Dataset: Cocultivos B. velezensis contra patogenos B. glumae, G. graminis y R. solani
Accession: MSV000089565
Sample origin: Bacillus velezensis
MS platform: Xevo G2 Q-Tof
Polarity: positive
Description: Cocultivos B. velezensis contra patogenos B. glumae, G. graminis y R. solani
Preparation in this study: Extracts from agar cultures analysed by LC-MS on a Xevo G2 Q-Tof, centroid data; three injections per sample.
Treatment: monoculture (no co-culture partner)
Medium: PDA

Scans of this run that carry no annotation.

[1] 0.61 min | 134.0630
Product m/z | intensity
:-: | :-:
65.0413 | 5
77.0421 | 100
78.0419 | 9
79.0554 | 22
80.0522 | 13
91.0458 | 3
94.0685 | 8
96.0671 | 4
106.0683 | 9
110.0895 | 3

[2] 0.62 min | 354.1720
Product m/z | intensity
:-: | :-:
97.0790 | 13
105.0741 | 16
121.0677 | 14
138.0939 | 8
148.0794 | 6
153.1039 | 10
157.0938 | 8
200.9182 | 7
207.0780 | 100
208.0863 | 9
222.9154 | 12
225.0880 | 9
225.0993 | 8
225.1352 | 7
339.1951 | 47
340.1977 | 29
341.2079 | 8
354.1708 | 6

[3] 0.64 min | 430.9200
Product m/z | intensity
:-: | :-:
90.9785 | 100
96.0464 | 3
98.0988 | 4
119.0109 | 6
121.0708 | 5
140.9606 | 5
154.0841 | 3
158.9670 | 31
161.0879 | 4
177.0166 | 12
210.1545 | 4
226.0523 | 3
267.0499 | 7
282.8740 | 3
365.1107 | 7
419.2685 | 5

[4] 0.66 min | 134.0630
Product m/z | intensity
:-: | :-:
77.0403 | 6
92.0273 | 43
94.0435 | 6
119.0389 | 100
120.0408 | 4

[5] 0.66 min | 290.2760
Product m/z | intensity
:-: | :-:
74.0633 | 6
88.0786 | 100
118.0894 | 14
242.2532 | 76
243.2577 | 14
290.2751 | 3

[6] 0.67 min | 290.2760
Product m/z | intensity
:-: | :-:
88.0789 | 100
118.0891 | 11
242.2533 | 88
243.2574 | 11

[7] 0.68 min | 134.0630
Product m/z | intensity
:-: | :-:
67.0326 | 4
77.0408 | 4
92.0278 | 40
94.0426 | 8
109.0536 | 4
119.0387 | 100
120.0419 | 4

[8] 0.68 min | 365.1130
Product m/z | intensity
:-: | :-:
91.0581 | 36
95.0562 | 9
103.0581 | 50
105.0733 | 21
121.0669 | 58
122.0706 | 11
125.0740 | 9
131.0521 | 9
144.0803 | 14
156.1434 | 9
167.1139 | 9
199.9816 | 9
203.0569 | 24
245.1339 | 46
275.0909 | 14
305.0858 | 19
346.2213 | 14
365.1092 | 100

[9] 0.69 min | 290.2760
Product m/z | intensity
:-: | :-:
88.0788 | 100
118.0895 | 12
242.2533 | 75
243.2554 | 10

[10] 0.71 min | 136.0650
Product m/z | intensity
:-: | :-:
65.0168 | 4
92.0276 | 42
94.0433 | 8
119.0387 | 100
120.0403 | 5
136.0652 | 16

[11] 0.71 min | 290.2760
Product m/z | intensity
:-: | :-:
88.0791 | 100
118.0892 | 11
242.2530 | 87
243.2565 | 9

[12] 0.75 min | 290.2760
Product m/z | intensity
:-: | :-:
88.0789 | 100
89.0812 | 4
118.0893 | 16
242.2535 | 78
243.2579 | 10
272.2720 | 3

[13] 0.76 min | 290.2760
Product m/z | intensity
:-: | :-:
74.0630 | 4
88.0790 | 100
118.0898 | 11
242.2536 | 80
243.2568 | 12

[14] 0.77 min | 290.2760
Product m/z | intensity
:-: | :-:
56.0085 | 4
74.0641 | 7
85.0289 | 3
88.0793 | 91
89.0825 | 7
91.0554 | 4
97.0307 | 3
98.9787 | 3
111.0511 | 3
112.0404 | 3
118.0905 | 14
126.9542 | 5
128.0673 | 3
136.0698 | 6
150.9529 | 10
242.2527 | 100
243.2557 | 17
290.2747 | 3

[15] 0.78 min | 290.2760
Product m/z | intensity
:-: | :-:
74.0624 | 5
82.9485 | 5
86.0627 | 5
88.0788 | 100
88.1021 | 5
89.0818 | 8
98.9787 | 5
107.0530 | 8
109.0867 | 6
112.0803 | 4
118.0501 | 5
118.0904 | 15
119.0541 | 6
124.9677 | 5
130.0686 | 11
136.0791 | 6
242.2539 | 55
243.2532 | 18

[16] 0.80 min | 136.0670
Product m/z | intensity
:-: | :-:
65.0194 | 5
92.0277 | 51
94.0440 | 12
109.0572 | 3
119.0384 | 100
120.0409 | 5
136.0651 | 15

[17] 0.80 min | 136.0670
Product m/z | intensity
:-: | :-:
65.0170 | 9
67.0326 | 3
77.0169 | 8
92.0274 | 32
94.0438 | 10
109.0552 | 4
110.0386 | 3
119.0388 | 100
136.0654 | 18

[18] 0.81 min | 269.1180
Product m/z | intensity
:-: | :-:
92.0293 | 3
110.0655 | 3
112.0480 | 3
119.0388 | 27
122.0619 | 4
124.0779 | 3
134.0629 | 10
135.0335 | 3
135.0681 | 6
136.0656 | 100
137.0664 | 11
152.0754 | 5
158.0588 | 4
162.0923 | 7
198.0770 | 3
230.1161 | 4

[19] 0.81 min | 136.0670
Product m/z | intensity
:-: | :-:
65.0111 | 3
92.0275 | 34
93.0284 | 6
109.0544 | 5
119.0386 | 100
120.0448 | 4
136.0650 | 19

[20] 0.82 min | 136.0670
Product m/z | intensity
:-: | :-:
65.0135 | 5
82.0403 | 4
92.0274 | 43
93.0298 | 8
94.0427 | 11
119.0386 | 100
120.0438 | 6
136.0665 | 19

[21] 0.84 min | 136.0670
Product m/z | intensity
:-: | :-:
92.0282 | 32
94.0438 | 5
109.0548 | 3
119.0392 | 100
120.0431 | 5
136.0671 | 11

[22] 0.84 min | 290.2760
Product m/z | intensity
:-: | :-:
74.0632 | 3
88.0793 | 100
89.0909 | 3
103.0621 | 4
104.0744 | 4
118.0828 | 4
118.0916 | 10
122.0887 | 5
136.0731 | 7
242.2544 | 74
243.2543 | 27
244.2525 | 3
272.2620 | 3
290.2791 | 4

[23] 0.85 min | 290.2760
Product m/z | intensity
:-: | :-:
74.0654 | 6
86.0608 | 4
88.0796 | 100
89.0783 | 8
89.0853 | 3
97.0309 | 6
110.0625 | 4
118.0891 | 11
129.0570 | 5
130.0686 | 3
140.9848 | 4
189.1526 | 3
235.0103 | 3
242.2515 | 71
243.2550 | 9

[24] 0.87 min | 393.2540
Product m/z | intensity
:-: | :-:
84.0472 | 2
98.0952 | 1
103.0577 | 1
109.0727 | 1
130.0901 | 1
150.0980 | 2
176.0622 | 1
178.1257 | 1
182.7899 | 1
199.9244 | 1
212.0374 | 2
245.1386 | 1
258.9382 | 1
266.1921 | 10
267.1793 | 1
375.2489 | 1
377.2343 | 1
393.2537 | 100

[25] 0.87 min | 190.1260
Product m/z | intensity
:-: | :-:
77.0384 | 7
91.0587 | 50
92.0531 | 12
103.0593 | 21
104.0538 | 19
105.0743 | 16
107.0791 | 12
117.0605 | 23
118.0677 | 100
119.0751 | 25
120.0797 | 19
128.0531 | 13
130.0692 | 54
131.0740 | 8
134.0683 | 7
144.0798 | 7
147.0547 | 7
157.0937 | 5

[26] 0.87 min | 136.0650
Product m/z | intensity
:-: | :-:
65.0176 | 5
92.0266 | 46
94.0440 | 8
107.0668 | 3
119.0395 | 100
120.0401 | 5
120.0801 | 4
130.0676 | 3
136.0679 | 16

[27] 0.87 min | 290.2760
Product m/z | intensity
:-: | :-:
88.0788 | 100
100.0814 | 3
118.0904 | 14
136.0677 | 5
242.2529 | 84
243.2583 | 9

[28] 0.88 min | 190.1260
Product m/z | intensity
:-: | :-:
70.9463 | 9
77.0421 | 15
91.0575 | 56
94.0326 | 6
103.0564 | 48
105.0679 | 16
116.0527 | 9
117.0587 | 15
118.0695 | 100
119.0748 | 82
120.0869 | 9
130.0686 | 41
132.0802 | 6
134.0662 | 26
146.1056 | 7
151.0933 | 9
154.0724 | 6
156.0859 | 7

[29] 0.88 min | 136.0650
Product m/z | intensity
:-: | :-:
65.0157 | 3
77.0200 | 3
81.0465 | 5
82.0461 | 4
91.0522 | 3
92.0276 | 27
93.0478 | 4
94.0426 | 11
119.0383 | 100
120.0390 | 6
136.0659 | 14

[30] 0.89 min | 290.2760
Product m/z | intensity
:-: | :-:
74.0635 | 4
88.0796 | 100
95.0917 | 4
98.9779 | 3
103.0558 | 3
115.0564 | 5
118.0899 | 12
130.0688 | 4
136.0641 | 4
152.0714 | 5
171.1178 | 4
225.1665 | 3
242.2528 | 61
243.2639 | 11
272.2591 | 3

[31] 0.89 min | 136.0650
Product m/z | intensity
:-: | :-:
67.0381 | 4
77.0166 | 4
91.0559 | 6
92.0279 | 45
94.0436 | 8
108.0437 | 5
109.0554 | 4
109.0793 | 4
110.0366 | 6
119.0393 | 100
120.0376 | 3
136.0637 | 21

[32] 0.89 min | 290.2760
Product m/z | intensity
:-: | :-:
74.0616 | 3
79.0548 | 4
80.0557 | 6
83.0858 | 4
88.0784 | 100
88.1083 | 5
97.0312 | 3
98.9781 | 4
109.0832 | 7
114.0639 | 5
118.0926 | 14
122.0871 | 4
128.0927 | 3
136.0641 | 6
174.9564 | 4
242.2534 | 60
243.2544 | 12

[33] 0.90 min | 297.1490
Product m/z | intensity
:-: | :-:
119.0390 | 15
136.0658 | 100
137.0679 | 6
164.0981 | 22

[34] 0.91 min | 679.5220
Product m/z | intensity
:-: | :-:
100.1149 | 30
182.1588 | 24
209.1699 | 73
210.1547 | 98
211.1539 | 8
226.1974 | 13
227.1812 | 6
228.1636 | 7
309.2597 | 6
326.2865 | 18
336.2356 | 17
343.3150 | 6
435.3413 | 15
452.3654 | 13
453.3559 | 8
552.4590 | 7
661.5097 | 14
679.5215 | 100

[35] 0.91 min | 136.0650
Product m/z | intensity
:-: | :-:
77.0404 | 5
91.0527 | 4
91.0633 | 3
92.0265 | 37
93.0301 | 5
94.0440 | 14
95.0649 | 7
105.0705 | 4
107.0625 | 11
108.0432 | 3
108.0757 | 3
109.0807 | 9
119.0373 | 100
120.0410 | 10
121.0560 | 4
136.0675 | 12

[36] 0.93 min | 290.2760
Product m/z | intensity
:-: | :-:
82.0664 | 3
84.0807 | 4
88.0793 | 100
89.0808 | 4
118.0907 | 10
211.0753 | 3
242.2534 | 100
243.2597 | 16

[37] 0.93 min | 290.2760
Product m/z | intensity
:-: | :-:
74.0656 | 4
88.0789 | 100
89.0819 | 5
109.0809 | 3
118.0784 | 5
118.0853 | 3
118.0927 | 8
127.0881 | 4
242.2536 | 81
243.2556 | 17
290.2733 | 3

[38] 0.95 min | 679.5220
Product m/z | intensity
:-: | :-:
100.1155 | 32
182.1580 | 28
209.1695 | 67
210.1550 | 90
211.1574 | 8
226.1956 | 11
228.1646 | 7
326.2861 | 15
336.2355 | 16
337.2287 | 8
435.3426 | 12
436.3326 | 9
452.3656 | 11
453.3596 | 8
552.4565 | 9
661.5123 | 15
662.5161 | 8
679.5226 | 100

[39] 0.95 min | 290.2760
Product m/z | intensity
:-: | :-:
74.0635 | 5
88.0787 | 100
89.0809 | 6
109.0806 | 3
110.0658 | 3
118.0900 | 14
127.9529 | 4
136.0668 | 6
242.2549 | 83
243.2577 | 8
272.2734 | 7

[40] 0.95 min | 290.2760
Product m/z | intensity
:-: | :-:
74.0615 | 3
88.0789 | 100
117.0670 | 4
118.0891 | 11
214.9396 | 3
242.2543 | 63
243.2565 | 14

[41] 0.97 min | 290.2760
Product m/z | intensity
:-: | :-:
83.0655 | 8
88.0782 | 100
89.0798 | 11
91.0555 | 5
104.0727 | 5
109.0652 | 10
110.0647 | 3
118.0890 | 12
122.0732 | 5
122.0810 | 3
125.0690 | 5
130.0696 | 3
156.0030 | 8
158.0600 | 4
242.2527 | 82
243.2525 | 23
273.2702 | 8
290.2726 | 5

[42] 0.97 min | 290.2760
Product m/z | intensity
:-: | :-:
74.0632 | 5
88.0792 | 100
89.0797 | 7
118.0910 | 16
242.2536 | 65
243.2569 | 13

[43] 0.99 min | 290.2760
Product m/z | intensity
:-: | :-:
74.0634 | 3
88.0788 | 100
89.0822 | 4
118.0897 | 13
242.2534 | 69
243.2573 | 12

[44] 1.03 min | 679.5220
Product m/z | intensity
:-: | :-:
100.1148 | 40
182.1581 | 25
209.1698 | 78
210.1552 | 98
211.1571 | 10
226.1970 | 12
228.1645 | 7
309.2592 | 6
326.2859 | 21
336.2355 | 20
337.2364 | 7
435.3388 | 15
436.3329 | 8
452.3664 | 15
453.3557 | 10
552.4560 | 8
661.5109 | 18
679.5221 | 100

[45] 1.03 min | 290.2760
Product m/z | intensity
:-: | :-:
74.0628 | 4
88.0788 | 100
89.0826 | 3
118.0897 | 13
242.2531 | 76
243.2561 | 10

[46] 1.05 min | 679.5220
Product m/z | intensity
:-: | :-:
100.1151 | 38
182.1583 | 23
209.1696 | 75
210.1547 | 99
211.1573 | 9
226.1955 | 13
228.1662 | 8
326.2859 | 19
336.2344 | 19
337.2260 | 9
435.3434 | 17
436.3304 | 8
452.3682 | 12
453.3556 | 6
552.4611 | 8
661.5110 | 20
662.5142 | 6
679.5220 | 100

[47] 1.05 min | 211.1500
Product m/z | intensity
:-: | :-:
70.0681 | 100
71.0719 | 5
72.0474 | 10
86.0991 | 16
98.0630 | 71
110.0612 | 5
112.0300 | 4
114.0942 | 13
137.0772 | 6
138.1317 | 47
139.1332 | 4
153.0700 | 11
154.0774 | 27
155.1572 | 4
170.1600 | 4

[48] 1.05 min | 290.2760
Product m/z | intensity
:-: | :-:
74.0634 | 3
88.0788 | 100
118.0900 | 13
242.2530 | 75
243.2549 | 10

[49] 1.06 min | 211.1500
Product m/z | intensity
:-: | :-:
68.0540 | 3
70.0680 | 100
71.0720 | 5
72.0478 | 8
86.0994 | 18
98.0637 | 48
110.0652 | 4
112.0261 | 3
114.0947 | 9
125.0751 | 4
137.0739 | 4
138.1314 | 34
139.1329 | 3
153.0697 | 10
154.0779 | 25

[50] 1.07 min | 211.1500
Product m/z | intensity
:-: | :-:
70.0681 | 100
71.0711 | 4
72.0473 | 7
86.1002 | 14
98.0630 | 60
110.0635 | 4
114.0946 | 11
137.0747 | 3
138.1308 | 33
139.1351 | 4
153.0687 | 7
154.0777 | 26

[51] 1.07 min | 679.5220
Product m/z | intensity
:-: | :-:
100.1150 | 33
182.1581 | 25
209.1692 | 67
210.1548 | 87
211.1590 | 6
226.1961 | 10
228.1654 | 7
309.2621 | 7
326.2873 | 14
336.2344 | 15
337.2265 | 7
435.3411 | 8
436.3269 | 6
452.3688 | 11
453.3580 | 8
552.4572 | 7
661.5081 | 15
679.5220 | 100

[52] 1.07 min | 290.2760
Product m/z | intensity
:-: | :-:
74.0635 | 3
88.0786 | 100
118.0898 | 15
242.2538 | 85
243.2559 | 11

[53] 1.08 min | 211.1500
Product m/z | intensity
:-: | :-:
70.0682 | 100
71.0714 | 7
72.0478 | 9
86.0996 | 20
94.0669 | 4
95.0759 | 3
98.0629 | 67
108.0848 | 3
110.0636 | 5
114.0949 | 10
125.0736 | 4
137.0768 | 3
138.1319 | 35
153.0699 | 11
154.0784 | 26
183.1531 | 4
211.1493 | 4

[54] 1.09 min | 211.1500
Product m/z | intensity
:-: | :-:
68.0504 | 8
70.0685 | 100
71.0718 | 6
72.0477 | 6
86.0994 | 20
98.0633 | 70
99.0647 | 5
100.0790 | 3
109.0816 | 3
110.0640 | 5
114.0957 | 13
125.0763 | 3
137.0751 | 4
138.1326 | 30
139.1319 | 3
153.0685 | 10
154.0771 | 30
183.1545 | 3

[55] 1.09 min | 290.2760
Product m/z | intensity
:-: | :-:
88.0788 | 100
118.0891 | 11
242.2527 | 80
243.2570 | 13

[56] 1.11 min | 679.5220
Product m/z | intensity
:-: | :-:
100.1154 | 36
139.0908 | 6
182.1568 | 21
209.1698 | 70
210.1543 | 93
211.1603 | 10
226.1950 | 12
228.1635 | 6
326.2857 | 17
336.2343 | 12
337.2230 | 9
343.3120 | 11
435.3381 | 10
436.3377 | 7
452.3653 | 20
453.3540 | 6
661.5087 | 17
679.5221 | 100

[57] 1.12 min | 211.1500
Product m/z | intensity
:-: | :-:
68.0538 | 3
70.0682 | 100
72.0472 | 6
86.0996 | 25
96.9606 | 11
98.0629 | 67
98.0835 | 3
99.0669 | 7
110.0626 | 4
112.0350 | 4
114.0919 | 7
124.0403 | 3
125.0767 | 3
137.0744 | 7
138.1317 | 48
153.0721 | 11
154.0785 | 26
155.1562 | 3

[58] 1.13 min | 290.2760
Product m/z | intensity
:-: | :-:
115.0525 | 3
118.0903 | 12
128.0642 | 5
135.1138 | 3
142.0859 | 5
242.2531 | 100
243.2566 | 13
274.1627 | 4

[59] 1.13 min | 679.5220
Product m/z | intensity
:-: | :-:
100.1149 | 35
139.0901 | 10
182.1581 | 18
209.1702 | 71
210.1556 | 97
226.1925 | 17
227.1807 | 7
228.1624 | 12
308.2793 | 10
326.2857 | 23
335.2505 | 7
336.2376 | 21
412.2574 | 12
435.3403 | 12
452.3663 | 22
453.3508 | 8
661.5206 | 20
679.5218 | 100

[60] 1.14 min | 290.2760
Product m/z | intensity
:-: | :-:
70.0689 | 5
72.0867 | 5
74.0624 | 8
88.0786 | 100
89.0841 | 7
91.0613 | 9
100.0779 | 4
103.0551 | 4
105.0687 | 8
105.8885 | 5
106.0732 | 6
118.0875 | 14
126.9754 | 4
154.0822 | 4
155.0910 | 10
242.2531 | 76
243.2535 | 13
272.2601 | 4
